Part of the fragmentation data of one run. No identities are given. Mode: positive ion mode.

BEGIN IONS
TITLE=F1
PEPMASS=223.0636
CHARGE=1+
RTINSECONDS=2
209.013 999
76.013 162
160.146 159
181.014 158
98.042 152
145.016 143
56.903 137
114.120 134
56.023 132
END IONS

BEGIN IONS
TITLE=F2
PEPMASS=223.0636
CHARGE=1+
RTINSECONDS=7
209.013 999
207.034 251
56.070 233
185.149 226
81.064 209
END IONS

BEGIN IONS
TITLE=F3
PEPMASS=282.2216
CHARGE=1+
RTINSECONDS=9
282.222 999
134.097 439
134.092 99
114.962 67
237.282 63
138.815 60
57.932 57
62.023 55
51.919 53
END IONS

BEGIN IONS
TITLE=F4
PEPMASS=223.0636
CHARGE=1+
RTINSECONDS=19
209.012 999
201.776 145
98.904 126
60.997 124
END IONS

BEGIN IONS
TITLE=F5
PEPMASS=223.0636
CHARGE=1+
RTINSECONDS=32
209.013 999
84.960 270
91.058 184
75.890 180
159.952 156
END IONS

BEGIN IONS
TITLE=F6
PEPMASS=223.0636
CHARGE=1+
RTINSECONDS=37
209.012 999
69.021 154
153.165 154
114.929 151
103.977 145
END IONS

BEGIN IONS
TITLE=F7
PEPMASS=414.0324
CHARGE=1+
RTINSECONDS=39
209.004 999
252.994 502
127.980 384
189.987 334
207.998 330
190.995 325
234.985 256
188.979 240
206.990 222
128.988 123
173.968 95
230.957 93
251.003 81
359.363 74
384.052 69
388.448 68
207.010 67
192.181 64
238.877 61
307.786 60
178.908 60
119.887 59
289.955 59
380.362 58
235.882 57
91.087 53
END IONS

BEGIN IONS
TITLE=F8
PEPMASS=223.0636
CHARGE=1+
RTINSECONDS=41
209.011 999
69.004 135
124.885 122
167.034 120
91.058 118
149.024 116
144.084 108
55.016 97
END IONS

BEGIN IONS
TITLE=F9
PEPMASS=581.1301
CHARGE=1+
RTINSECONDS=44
239.014 999
365.106 688
221.005 241
104.993 225
148.983 86
220.994 49
145.055 47
191.947 44
212.827 43
345.103 42
145.070 40
END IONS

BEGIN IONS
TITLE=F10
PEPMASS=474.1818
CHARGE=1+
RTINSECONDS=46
132.066 999
86.061 343
157.967 72
174.970 29
133.070 23
189.957 20
END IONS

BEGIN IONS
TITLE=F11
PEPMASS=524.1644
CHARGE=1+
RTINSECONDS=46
182.048 999
136.043 405
183.053 46
END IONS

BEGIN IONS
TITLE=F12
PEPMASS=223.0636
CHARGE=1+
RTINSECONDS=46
209.013 999
69.086 189
142.017 176
90.046 171
144.100 161
60.958 159
END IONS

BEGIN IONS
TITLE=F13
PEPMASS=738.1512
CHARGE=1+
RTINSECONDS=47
277.001 999
275.994 230
337.024 131
233.983 99
397.045 77
101.917 77
438.050 72
228.980 72
401.996 69
172.943 66
449.259 65
331.014 60
458.409 59
542.749 56
157.118 56
END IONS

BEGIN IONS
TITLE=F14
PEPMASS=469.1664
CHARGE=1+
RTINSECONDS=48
127.050 999
81.045 149
END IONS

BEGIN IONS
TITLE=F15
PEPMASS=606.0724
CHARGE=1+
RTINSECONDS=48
277.001 999
233.984 387
275.994 145
185.962 122
215.972 106
252.316 89
200.028 78
391.166 77
123.865 70
END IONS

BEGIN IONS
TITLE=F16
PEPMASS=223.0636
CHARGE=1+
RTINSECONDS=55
209.013 999
173.527 384
173.518 381
55.169 194
85.276 167
59.156 167
170.393 166
54.510 163
204.293 158
61.649 153
140.634 152
59.904 152
54.543 149
187.623 148
55.200 146
91.147 146
57.947 141
END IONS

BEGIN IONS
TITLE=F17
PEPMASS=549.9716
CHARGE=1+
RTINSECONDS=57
136.062 999
378.899 130
452.000 88
97.029 46
347.241 30
232.084 29
318.898 28
513.955 28
434.857 25
96.982 22
308.842 21
456.303 21
111.065 21
END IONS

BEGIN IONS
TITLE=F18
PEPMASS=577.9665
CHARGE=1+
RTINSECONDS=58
136.062 999
378.899 170
451.999 168
318.898 72
513.949 46
549.885 44
97.029 44
69.880 42
322.279 41
531.963 39
380.244 39
352.256 36
126.127 34
90.896 33
END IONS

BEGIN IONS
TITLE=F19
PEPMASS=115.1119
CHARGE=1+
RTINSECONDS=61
91.058 999
96.996 197
95.017 165
90.948 89
81.001 64
92.057 61
108.959 59
93.037 42
100.103 40
END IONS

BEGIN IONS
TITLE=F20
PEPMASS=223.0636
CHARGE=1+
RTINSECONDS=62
209.012 999
53.065 152
107.064 149
130.996 148
93.071 138
113.916 134
END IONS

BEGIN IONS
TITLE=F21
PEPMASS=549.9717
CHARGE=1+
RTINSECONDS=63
136.063 999
143.043 230
440.244 203
102.941 202
502.307 201
208.985 191
284.964 185
58.985 169
END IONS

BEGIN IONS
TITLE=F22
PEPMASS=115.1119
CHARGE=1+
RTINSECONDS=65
91.058 999
96.996 145
95.017 124
90.948 81
92.058 67
81.001 64
92.061 45
105.057 35
END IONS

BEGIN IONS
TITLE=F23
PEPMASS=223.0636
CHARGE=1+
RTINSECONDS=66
209.013 999
91.058 188
169.170 165
90.962 137
69.882 114
END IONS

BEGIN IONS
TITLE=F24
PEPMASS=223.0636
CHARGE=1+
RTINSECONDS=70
209.013 999
149.024 294
199.902 174
123.863 166
58.087 159
END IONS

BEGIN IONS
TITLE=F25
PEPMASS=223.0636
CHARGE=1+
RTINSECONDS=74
209.013 999
173.524 872
91.058 227
132.453 184
72.017 174
78.617 161
136.624 157
64.614 156
128.321 154
END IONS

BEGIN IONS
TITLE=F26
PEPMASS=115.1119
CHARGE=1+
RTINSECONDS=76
91.058 999
96.996 145
81.001 134
90.948 78
95.017 71
84.937 38
79.022 37
57.016 32
88.863 30
54.028 29
END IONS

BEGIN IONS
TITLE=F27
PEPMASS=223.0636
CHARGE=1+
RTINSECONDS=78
209.012 999
122.121 170
154.973 152
149.024 148
112.068 146
112.891 128
END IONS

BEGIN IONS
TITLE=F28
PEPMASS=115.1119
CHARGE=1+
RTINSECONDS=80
91.058 999
95.017 196
81.001 147
96.996 114
90.948 67
92.058 66
93.037 64
92.914 35
106.883 35
END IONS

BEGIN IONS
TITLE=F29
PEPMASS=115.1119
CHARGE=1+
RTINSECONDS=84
91.058 999
96.996 157
90.948 151
81.001 137
95.017 105
105.074 48
92.058 46
95.013 35
END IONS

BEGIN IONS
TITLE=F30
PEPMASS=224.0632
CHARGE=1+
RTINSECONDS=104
209.013 999
186.872 611
210.051 589
115.098 581
69.048 572
108.972 565
END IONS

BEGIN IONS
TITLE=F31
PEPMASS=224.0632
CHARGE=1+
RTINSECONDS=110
209.012 999
149.024 652
58.962 627
55.922 588
86.925 588
162.001 572
120.934 569
END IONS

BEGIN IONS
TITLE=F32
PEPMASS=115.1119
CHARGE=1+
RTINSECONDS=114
91.058 999
90.948 144
96.996 138
81.001 128
95.017 126
108.959 64
93.037 39
92.058 32
100.959 31
110.027 29
END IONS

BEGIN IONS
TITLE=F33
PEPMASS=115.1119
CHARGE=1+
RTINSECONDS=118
91.058 999
90.948 156
96.996 151
81.001 143
95.016 49
98.117 35
92.058 33
86.013 31
92.061 30
END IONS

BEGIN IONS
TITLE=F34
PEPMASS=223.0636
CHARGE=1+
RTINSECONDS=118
209.013 999
173.525 783
173.517 303
79.302 173
59.466 160
163.333 160
167.957 156
76.732 149
62.609 147
105.139 140
50.776 137
END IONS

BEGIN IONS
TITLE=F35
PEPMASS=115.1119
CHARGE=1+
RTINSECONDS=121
91.058 999
90.948 178
95.017 159
96.996 142
92.058 60
108.959 56
81.001 53
50.915 31
79.869 31
END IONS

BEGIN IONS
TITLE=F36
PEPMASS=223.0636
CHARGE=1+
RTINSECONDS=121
209.012 999
91.058 153
98.014 141
101.853 127
134.880 114
END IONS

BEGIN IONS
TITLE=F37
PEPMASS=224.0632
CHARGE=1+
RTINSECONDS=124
209.013 999
155.976 408
88.084 343
76.006 330
189.129 308
154.115 304
55.906 294
91.904 289
173.843 281
109.069 274
53.931 254
END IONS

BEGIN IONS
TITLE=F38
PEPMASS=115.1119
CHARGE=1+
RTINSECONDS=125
91.058 999
96.996 145
90.948 142
81.001 124
95.017 122
108.959 58
92.058 40
65.038 37
92.061 32
86.966 29
END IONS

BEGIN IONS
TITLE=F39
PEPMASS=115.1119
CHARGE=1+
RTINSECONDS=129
91.058 999
96.996 187
90.948 139
95.017 108
81.001 72
92.058 38
108.959 38
END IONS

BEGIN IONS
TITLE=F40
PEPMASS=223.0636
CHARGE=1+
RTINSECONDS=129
209.013 999
82.076 153
74.925 145
92.034 144
END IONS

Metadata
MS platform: Thermo Fusion
Material: metabolite standards
Run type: standard
Title: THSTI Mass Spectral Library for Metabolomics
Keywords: metabolomics, standards
Accession: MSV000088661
